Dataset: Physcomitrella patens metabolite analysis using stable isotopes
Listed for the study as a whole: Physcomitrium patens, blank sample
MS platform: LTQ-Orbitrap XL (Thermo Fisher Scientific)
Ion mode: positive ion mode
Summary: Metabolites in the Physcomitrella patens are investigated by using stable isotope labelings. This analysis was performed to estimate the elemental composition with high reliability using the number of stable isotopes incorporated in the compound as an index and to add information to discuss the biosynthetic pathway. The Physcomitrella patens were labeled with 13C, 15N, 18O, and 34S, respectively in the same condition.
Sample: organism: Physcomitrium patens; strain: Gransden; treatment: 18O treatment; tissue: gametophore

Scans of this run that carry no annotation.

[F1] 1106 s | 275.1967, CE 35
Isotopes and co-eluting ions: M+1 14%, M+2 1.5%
strong (>30%): 100.0047 101.0221 230.2167
medium (5-30%): 86.1128 170.0730 171.0738 232.2566

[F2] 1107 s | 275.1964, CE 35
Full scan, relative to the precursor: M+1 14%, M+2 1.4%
strong (>30%): 100.0539
medium (5-30%): 101.0284 170.1358 229.2552 231.1370

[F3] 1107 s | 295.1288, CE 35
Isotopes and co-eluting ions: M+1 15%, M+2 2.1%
strong (>30%): 166.0987
medium (5-30%): 120.0868 278.1752

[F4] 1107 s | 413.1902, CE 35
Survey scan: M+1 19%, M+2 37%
strong (>30%): 145.0981 147.0508 394.9431
medium (5-30%): 127.0803 165.0536 333.1298 375.0787 377.1284 392.9070
weak (<5%): 351.1241

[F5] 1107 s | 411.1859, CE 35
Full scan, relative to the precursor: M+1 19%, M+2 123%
strong (>30%): 145.1096 374.9893 392.9048
medium (5-30%): 125.1241 163.0618 331.1356
weak (<5%): 127.1697 356.8960

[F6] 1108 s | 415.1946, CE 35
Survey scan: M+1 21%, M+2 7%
strong (>30%): 147.0938 397.1005
medium (5-30%): 145.0405 165.0976 167.1514 335.2845 376.9111 378.4452 379.1618 394.8938 396.4586 406.2146
weak (<5%): 149.1594 359.0815 394.1413

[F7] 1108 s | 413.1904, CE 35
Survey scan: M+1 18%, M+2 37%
strong (>30%): 145.0820 147.1926 376.9450 394.2354 395.0511
medium (5-30%): 125.1463 127.0843 146.1914 163.0833 165.1462 333.1698 374.9636 375.9938 392.9582
weak (<5%): 351.1288 359.0810

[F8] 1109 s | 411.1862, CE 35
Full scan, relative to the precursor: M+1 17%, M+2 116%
strong (>30%): 145.0703 374.9959 392.9745
medium (5-30%): 125.1407 163.0376 331.2201 356.9799 392.2753
weak (<5%): 374.3081

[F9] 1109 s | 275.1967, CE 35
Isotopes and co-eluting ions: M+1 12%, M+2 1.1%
strong (>30%): 100.0792
medium (5-30%): 170.0333 229.1901 231.1508

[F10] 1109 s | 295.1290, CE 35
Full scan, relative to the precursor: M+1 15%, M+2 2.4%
strong (>30%): 166.0528
medium (5-30%): 120.0498 278.0972

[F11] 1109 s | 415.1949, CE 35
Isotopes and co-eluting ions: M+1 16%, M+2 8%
strong (>30%): 147.1373 396.9656
medium (5-30%): 127.0710 145.0892 166.9670 335.1890 376.2448 376.9723 379.2416 394.9037
weak (<5%): 165.1200 406.2497

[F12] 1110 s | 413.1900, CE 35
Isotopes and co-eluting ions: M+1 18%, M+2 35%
strong (>30%): 145.1054 147.1559 165.0146 377.1311 392.9995 394.4286 395.1017
medium (5-30%): 125.1026 127.1710 163.0432 231.1067 283.1702 333.2776 351.0502 353.3130 374.9122 376.1945
weak (<5%): 248.8719

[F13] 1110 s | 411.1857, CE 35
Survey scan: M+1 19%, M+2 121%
strong (>30%): 145.0838 393.0062
medium (5-30%): 163.0389 331.2289 375.0835

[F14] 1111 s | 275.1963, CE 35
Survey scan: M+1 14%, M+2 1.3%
strong (>30%): 100.0169
medium (5-30%): 170.0717 229.2297 231.1969

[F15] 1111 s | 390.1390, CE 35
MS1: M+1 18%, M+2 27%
strong (>30%): 149.1295 189.0749 191.1101 233.0704 301.1432 319.0382 336.9260 355.0773 380.4701
medium (5-30%): 127.0169 173.1472 215.1421 230.9147 248.0446 249.0049 266.1421 318.3715 381.3161

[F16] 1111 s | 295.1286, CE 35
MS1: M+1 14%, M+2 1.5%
strong (>30%): 166.0883
medium (5-30%): 120.0637 278.2433

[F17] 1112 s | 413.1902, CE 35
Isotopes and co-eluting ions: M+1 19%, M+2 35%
strong (>30%): 145.0853 165.0454 283.2126 353.2975 394.0461 395.0792
medium (5-30%): 125.0819 146.1639 163.0707 284.3305 325.3078 333.1857 354.2519 375.0480 376.3177 377.1059 392.8525
weak (<5%): 358.6880

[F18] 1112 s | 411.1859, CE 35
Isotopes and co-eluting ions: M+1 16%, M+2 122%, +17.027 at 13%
strong (>30%): 145.0871 163.1276 375.0277 393.0114
medium (5-30%): 125.1157 331.1158 392.3794
weak (<5%): 127.1140 231.0687 402.2872

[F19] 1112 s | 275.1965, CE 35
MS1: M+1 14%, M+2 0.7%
strong (>30%): 100.0435
medium (5-30%): 170.1846 229.2299 231.0937 258.1728

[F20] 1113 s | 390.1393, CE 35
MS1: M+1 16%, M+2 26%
strong (>30%): 149.1511 188.9908 191.1024 233.0773 301.1067 318.9248 336.9504 355.0997 380.8304
medium (5-30%): 173.1319 214.9996 231.0936 248.1011 249.0023 266.0747 354.4016 372.0500 379.8747

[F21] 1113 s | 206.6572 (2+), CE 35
strong (>30%): 130.0462 224.1626
medium (5-30%): 126.0730 131.0642 173.2568 225.3146 240.1822 341.2317
weak (<5%): 283.1559

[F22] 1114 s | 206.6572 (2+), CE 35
strong (>30%): 130.0393 224.2298
medium (5-30%): 126.0859 131.1171 173.2098 225.2792 240.1776 341.2195

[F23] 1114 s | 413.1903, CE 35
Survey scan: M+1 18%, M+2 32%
strong (>30%): 283.1895 353.2758
medium (5-30%): 284.2352 325.2882 326.2713 354.2390 395.2515

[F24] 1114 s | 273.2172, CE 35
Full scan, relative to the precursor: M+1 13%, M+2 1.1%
strong (>30%): 118.1380 168.1251 186.1284
medium (5-30%): 98.0167 116.1019 214.2285 227.2526

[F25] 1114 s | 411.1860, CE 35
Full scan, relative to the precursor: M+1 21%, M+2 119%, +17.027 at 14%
strong (>30%): 145.1449 374.9464 392.9740
medium (5-30%): 163.0614 331.0761
weak (<5%): 248.9243

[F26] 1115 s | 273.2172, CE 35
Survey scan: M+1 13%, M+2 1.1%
strong (>30%): 100.0662
medium (5-30%): 154.1071 170.1256 229.1883 258.1484

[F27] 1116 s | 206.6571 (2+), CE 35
strong (>30%): 130.0763 224.2037
medium (5-30%): 126.1158 130.9810 173.1522 225.2439 240.2704 341.2549

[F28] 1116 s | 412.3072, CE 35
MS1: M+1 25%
strong (>30%): 283.2028 353.2564
medium (5-30%): 325.3903

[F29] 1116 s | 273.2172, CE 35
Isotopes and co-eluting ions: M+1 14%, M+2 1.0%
strong (>30%): 118.0900 168.0781 186.1992 227.2113
medium (5-30%): 115.9837 214.1461

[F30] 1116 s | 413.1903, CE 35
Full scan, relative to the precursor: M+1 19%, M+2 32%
strong (>30%): 283.2525 353.2139
medium (5-30%): 284.2466 325.2924 326.3011 354.2358

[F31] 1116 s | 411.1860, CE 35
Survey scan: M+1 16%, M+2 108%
strong (>30%): 145.1646 374.9557 393.0590
medium (5-30%): 163.0493 206.8754 331.1120 356.9723 392.2684
weak (<5%): 249.1439 394.1960

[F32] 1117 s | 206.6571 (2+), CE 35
strong (>30%): 130.0393 224.1573
medium (5-30%): 126.1253 131.1584 173.2702 225.2117 240.2347 341.2905

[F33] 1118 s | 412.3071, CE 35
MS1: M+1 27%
strong (>30%): 283.1626 353.2630
medium (5-30%): 325.2877

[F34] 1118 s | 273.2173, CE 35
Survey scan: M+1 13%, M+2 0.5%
strong (>30%): 168.1933 186.1808
medium (5-30%): 98.0442 116.0036 214.2074 227.2450 255.0557

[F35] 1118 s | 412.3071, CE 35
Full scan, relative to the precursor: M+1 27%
strong (>30%): 283.2910 284.2381 354.2453
medium (5-30%): 325.2828 326.3997 353.2485 395.0354

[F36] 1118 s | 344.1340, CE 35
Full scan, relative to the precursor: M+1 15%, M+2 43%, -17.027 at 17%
strong (>30%): 147.0589 165.0417
medium (5-30%): 180.1014 181.9865 308.2604 308.9489

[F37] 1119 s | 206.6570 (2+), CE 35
strong (>30%): 130.0485 224.2364
medium (5-30%): 126.1621 131.0926 173.1793 225.1933 240.1872 341.2414
weak (<5%): 283.0810

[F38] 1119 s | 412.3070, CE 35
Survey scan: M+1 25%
strong (>30%): 283.2041 353.2383
medium (5-30%): 325.3203

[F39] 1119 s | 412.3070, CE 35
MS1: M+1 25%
strong (>30%): 283.2620 284.2467 354.2635
medium (5-30%): 325.3610 326.3247

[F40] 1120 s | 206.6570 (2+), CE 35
strong (>30%): 130.0970 131.0734 224.2552 225.2292
medium (5-30%): 126.0717 127.2049 173.1205 226.2337 240.1963 241.2101 342.3668
weak (<5%): 132.0085 174.1954

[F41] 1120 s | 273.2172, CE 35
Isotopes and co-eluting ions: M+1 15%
strong (>30%): 118.0827 186.0881 227.2684
medium (5-30%): 98.0068 116.0718 214.2359 255.0963 263.9060

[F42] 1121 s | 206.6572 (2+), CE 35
strong (>30%): 130.0268 224.2247
medium (5-30%): 126.1542 131.0527 173.1491 225.2008 240.1539 341.3628

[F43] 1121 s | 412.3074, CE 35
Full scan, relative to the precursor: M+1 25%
strong (>30%): 283.1666 353.2200
medium (5-30%): 325.2542

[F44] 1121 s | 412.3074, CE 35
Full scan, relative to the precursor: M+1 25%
strong (>30%): 284.2274 354.2513
medium (5-30%): 283.1716 325.2585 326.2519 353.2655

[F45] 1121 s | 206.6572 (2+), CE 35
strong (>30%): 130.0257 131.0999 224.2372 225.2145
medium (5-30%): 126.1147 127.1902 173.1901 240.2170 241.2245 342.2909
weak (<5%): 174.2032 226.2546

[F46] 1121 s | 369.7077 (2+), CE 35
strong (>30%): 206.7060
medium (5-30%): 309.2995 346.8273 360.8296
weak (<5%): 325.1801

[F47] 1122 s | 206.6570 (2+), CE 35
strong (>30%): 130.0624 224.2085
medium (5-30%): 126.1266 131.1532 173.2167 225.3265 240.1833 341.2712

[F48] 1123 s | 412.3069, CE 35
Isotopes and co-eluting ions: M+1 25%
strong (>30%): 283.2203 353.2029
medium (5-30%): 325.2943

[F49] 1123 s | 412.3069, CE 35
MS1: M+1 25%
strong (>30%): 283.2329 284.1915 354.2981
medium (5-30%): 325.3275 326.2980 353.4205

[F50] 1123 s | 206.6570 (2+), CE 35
strong (>30%): 130.0523 131.0776 224.2504 225.2171
medium (5-30%): 126.1006 127.1087 173.1483 240.2599 241.1936 342.2550
weak (<5%): 174.2123 226.1643

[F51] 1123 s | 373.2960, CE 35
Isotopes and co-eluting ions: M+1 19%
strong (>30%): 244.1753 314.2299
medium (5-30%): 286.2523 364.4041

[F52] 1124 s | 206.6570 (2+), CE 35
strong (>30%): 130.0465 224.1889
medium (5-30%): 126.0832 131.1453 173.1553 225.1955 240.2013 341.2997

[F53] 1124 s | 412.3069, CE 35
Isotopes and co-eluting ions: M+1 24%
strong (>30%): 283.1790 353.2484
medium (5-30%): 271.1093 325.3532

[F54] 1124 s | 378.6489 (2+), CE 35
strong (>30%): 369.6205
medium (5-30%): 309.2610 318.2199 355.7560 370.2498 635.1631

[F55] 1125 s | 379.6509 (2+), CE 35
strong (>30%): 370.0211 370.7428
medium (5-30%): 309.4508 310.2126 318.4621 319.1680 637.1307

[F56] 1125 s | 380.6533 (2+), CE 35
strong (>30%): 320.1189 370.9349 371.7152
medium (5-30%): 310.0710 311.0355 319.1063 357.5409 370.1790

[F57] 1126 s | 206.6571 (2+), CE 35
strong (>30%): 130.0287 224.2109
medium (5-30%): 126.1501 131.1033 173.2749 225.1631 240.1655 341.2865

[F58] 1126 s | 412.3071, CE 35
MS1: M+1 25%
strong (>30%): 283.2451 353.2616
medium (5-30%): 271.0893 325.2875

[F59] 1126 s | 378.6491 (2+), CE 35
strong (>30%): 369.7602
medium (5-30%): 309.2903 318.2493
weak (<5%): 355.7926 635.1530

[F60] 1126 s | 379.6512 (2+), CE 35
strong (>30%): 369.9503 370.7250
medium (5-30%): 309.5121 310.2822 318.4760 319.2737 356.7794
weak (<5%): 637.2615

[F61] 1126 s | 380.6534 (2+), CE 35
strong (>30%): 370.6356 371.5376
medium (5-30%): 310.5108 311.3553 319.0814 320.1077 372.2763
weak (<5%): 357.6904

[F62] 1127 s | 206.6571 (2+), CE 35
strong (>30%): 130.0460 224.2228
medium (5-30%): 126.0896 131.0758 173.2929 225.2410 240.1639 341.2581

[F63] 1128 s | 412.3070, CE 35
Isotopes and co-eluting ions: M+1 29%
strong (>30%): 283.1874 353.2413
medium (5-30%): 271.1327 325.3222

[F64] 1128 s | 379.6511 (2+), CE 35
strong (>30%): 369.8992 370.7557
medium (5-30%): 309.4395 310.2778 318.4416 319.2783 356.7642 365.6690
weak (<5%): 355.9577 636.2552

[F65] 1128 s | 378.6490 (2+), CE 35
strong (>30%): 369.7120
medium (5-30%): 309.2066 318.2419 355.8292 364.6600
weak (<5%): 635.0737

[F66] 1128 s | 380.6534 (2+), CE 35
strong (>30%): 370.7743 371.7247
medium (5-30%): 310.4893 319.0782 320.0436 357.5728 365.9304 366.8385
weak (<5%): 311.2197

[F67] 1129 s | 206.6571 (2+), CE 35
strong (>30%): 130.0644 224.2546
medium (5-30%): 126.1049 131.0610 173.1869 225.2124 240.1856 341.2642
weak (<5%): 188.0918

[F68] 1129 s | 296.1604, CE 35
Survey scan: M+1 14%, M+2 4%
strong (>30%): 162.1201
medium (5-30%): 278.1577

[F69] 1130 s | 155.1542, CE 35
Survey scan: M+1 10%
strong (>30%): 73.0284

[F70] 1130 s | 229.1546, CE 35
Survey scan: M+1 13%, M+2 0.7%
strong (>30%): 100.0825 212.1160
medium (5-30%): 183.1994

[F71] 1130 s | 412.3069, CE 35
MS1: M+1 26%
strong (>30%): 283.2192 353.2338
medium (5-30%): 325.3742
weak (<5%): 206.7907 271.1653

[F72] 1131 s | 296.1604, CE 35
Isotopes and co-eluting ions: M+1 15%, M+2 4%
strong (>30%): 162.1145
medium (5-30%): 163.1376 278.2231

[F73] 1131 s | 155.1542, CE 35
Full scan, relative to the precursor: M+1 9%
strong (>30%): 73.0260

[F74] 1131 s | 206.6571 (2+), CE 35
strong (>30%): 130.0641 224.2209
medium (5-30%): 126.1039 131.0783 173.2897 225.2985 240.2100 341.2380
